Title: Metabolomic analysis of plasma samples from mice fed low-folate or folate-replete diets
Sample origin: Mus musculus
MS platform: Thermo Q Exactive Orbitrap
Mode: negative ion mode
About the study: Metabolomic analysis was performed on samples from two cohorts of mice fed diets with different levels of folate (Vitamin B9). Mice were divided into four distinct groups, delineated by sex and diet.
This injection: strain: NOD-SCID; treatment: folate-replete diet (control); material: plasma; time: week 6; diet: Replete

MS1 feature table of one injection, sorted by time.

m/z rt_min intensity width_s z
269.176 2.19 4.2e5 5 -
251.086 2.19 4.1e5 5 -
827.076 2.19 3.8e5 6 -
258.172 2.19 3.4e5 10 -
163.077 2.19 3.4e5 6 -
193.036 2.19 2.9e5 7 -
237.134 2.19 2.4e5 5 -
303.128 2.19 2.3e5 6 -
267.161 2.19 2.2e5 7 -
909.971 2.19 2.1e5 5 -
99.009 2.19 2.1e5 6 -
163.040 2.19 1.8e5 13 -
246.099 2.19 1.8e5 3 -
229.156 2.19 1.7e5 8 -
223.109 2.19 1.7e5 5 -
188.039 2.19 1.5e5 6 -
243.124 2.19 1.4e5 5 -
227.129 2.19 1.4e5 16 -
149.061 2.19 1.3e5 5 -
246.208 2.19 1.3e5 7 -
199.098 2.19 1.2e5 19 -
443.157 2.19 1.2e5 5 -
299.187 2.19 1.1e5 14 -
219.124 2.19 1.1e5 5 -
207.013 2.19 1.1e5 13 -
297.171 2.19 1.1e5 10 -
295.156 2.19 1.1e5 12 -
311.187 2.19 1.0e5 6 -
225.125 2.19 1.0e5 8 -
79.957 2.19 9.8e4 13 -
215.093 2.19 8.8e4 14 -
293.107 2.19 8.1e4 6 -
489.323 2.19 7.5e4 10 -
271.156 2.19 7.5e4 10 -
189.114 2.19 7.1e4 8 -
206.953 2.19 5.8e4 8 -
113.025 2.19 5.8e4 15 -
91.789 2.19 5.7e4 7 -
236.093 2.21 3.5e5 9 -
319.123 2.21 2.3e5 13 -
